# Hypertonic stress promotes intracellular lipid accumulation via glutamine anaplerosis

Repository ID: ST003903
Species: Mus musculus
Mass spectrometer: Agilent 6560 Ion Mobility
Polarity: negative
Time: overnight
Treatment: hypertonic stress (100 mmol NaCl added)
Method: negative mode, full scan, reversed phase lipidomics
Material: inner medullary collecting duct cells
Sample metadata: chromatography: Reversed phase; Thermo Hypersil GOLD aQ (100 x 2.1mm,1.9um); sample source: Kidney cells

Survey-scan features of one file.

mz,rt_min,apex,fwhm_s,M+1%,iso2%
242.9879,0.39,7.7e3,12,-,-
304.9989,0.59,7.5e3,10,-,-
381.3369,0.62,1.3e4,12,25,-
241.0075,0.77,8.4e3,44,-,-
483.0145,0.86,7.9e3,47,-,-
994.9360,0.87,8.2e3,23,-,-
304.9973,0.87,7.4e3,18,-,-
286.9984,0.89,9.2e3,27,-,-
276.9947,0.89,8.6e3,17,-,-
274.9969,0.89,7.8e3,40,-,-
264.9910,0.92,7.8e3,53,-,-
415.0139,0.96,7.4e3,70,-,-
236.9972,1.02,8.4e3,39,-,-
337.0048,1.02,7.6e3,9,-,-
150.0423,1.10,2.0e4,8,-,-
110.0245,1.10,1.4e4,7,-,-
200.0565,1.10,1.3e4,7,-,-
135.0308,1.12,1.9e4,10,-,-
491.1589,1.12,1.2e4,5,-,-
151.0503,1.12,1.0e4,6,-,-
341.1170,1.12,7.7e3,7,-,-
200.9995,1.12,7.6e3,12,-,-
125.0352,1.14,1.7e4,6,-,-
180.0664,1.14,1.3e4,8,-,-
203.0827,1.17,2.0e4,8,-,-
165.0207,1.17,1.0e4,10,-,-
147.0446,1.17,7.9e3,7,-,-
187.0975,1.22,1.3e4,11,-,-
211.0973,1.24,9.3e3,9,-,-
167.1075,1.24,7.6e3,9,-,-
235.1702,1.25,1.9e4,6,-,-
297.1696,1.25,1.2e4,8,-,-
224.9983,1.27,7.5e3,36,-,-
177.0552,1.29,7.5e3,14,-,-
369.2280,1.32,1.2e4,10,-,-
286.9983,1.35,8.1e3,30,-,-
281.0000,1.35,7.8e3,51,-,-
455.0146,1.37,7.6e3,37,-,-
323.0101,1.39,9.8e3,35,-,-
315.1957,1.40,1.5e4,8,-,-
420.2501,1.40,7.5e3,7,-,-
333.2065,1.42,1.8e4,8,20,-
209.1540,1.42,9.9e3,9,-,-
433.0134,1.44,8.9e3,30,-,-
283.1108,1.45,1.6e4,6,-,-
242.9884,1.45,9.5e3,37,-,-
241.0069,1.45,7.9e3,28,-,-
317.0042,1.45,7.5e3,49,-,-
245.0017,1.45,7.5e3,15,-,-
315.1374,1.47,9.5e3,6,-,-
273.0106,1.47,8.3e3,30,-,-
309.1704,1.49,1.5e4,7,-,-
276.9949,1.49,8.6e3,24,-,-
239.1283,1.55,9.3e3,10,-,-
195.1388,1.57,2.0e4,10,21,-
146.9654,1.82,1.5e4,140,-,-
174.9555,1.98,1.3e4,43,-,-
130.9657,2.02,1.4e4,40,-,-
180.9738,2.13,9.2e3,38,-,-
180.9892,2.78,8.3e3,74,-,-
241.0087,2.83,7.7e3,9,-,-
244.9965,2.93,8.2e3,19,-,-
478.3015,2.96,1.0e4,24,-,-
230.9871,2.96,7.8e3,42,-,-
254.9872,3.00,8.1e3,13,-,-
204.9904,3.05,9.7e3,68,-,-
254.9910,3.05,8.8e3,4,-,-
242.9891,3.08,1.1e4,60,-,-
326.9997,3.13,8.1e3,25,-,-
269.0008,3.15,1.1e4,68,-,-
262.9933,3.15,9.0e3,12,-,-
387.0170,3.15,8.9e3,17,-,-
224.9977,3.15,8.1e3,68,-,-
355.0126,3.16,1.3e4,59,-,-
397.0148,3.16,8.8e3,25,-,-
391.0044,3.20,1.3e4,52,-,-
321.0071,3.20,1.0e4,51,-,-
367.0094,3.20,8.0e3,23,-,-
266.9878,3.20,7.9e3,45,-,-
522.3279,3.21,1.1e4,15,33,-
286.9981,3.21,1.1e4,29,-,-
247.0000,3.21,9.7e3,62,-,-
245.0023,3.21,8.1e3,5,-,-
383.0109,3.23,1.1e4,35,-,-
262.9932,3.24,9.3e3,9,-,-
292.9968,3.24,7.6e3,29,-,-
335.0049,3.26,8.2e3,39,-,-
357.0019,3.28,1.2e4,51,-,-
229.1440,3.28,8.2e3,23,-,-
296.9994,3.29,1.0e4,46,-,-
431.0144,3.29,9.8e3,26,-,-
307.0019,3.31,1.2e4,57,-,-
284.9997,3.31,9.3e3,62,-,-
327.0005,3.31,8.5e3,33,-,-
305.0200,3.31,7.9e3,45,-,-
265.1476,3.33,2.2e4,15,17,-
455.0137,3.33,1.4e4,49,-,-
339.0053,3.33,1.3e4,54,-,-
359.0009,3.33,1.1e4,60,-,-
280.9985,3.33,9.9e3,44,-,-
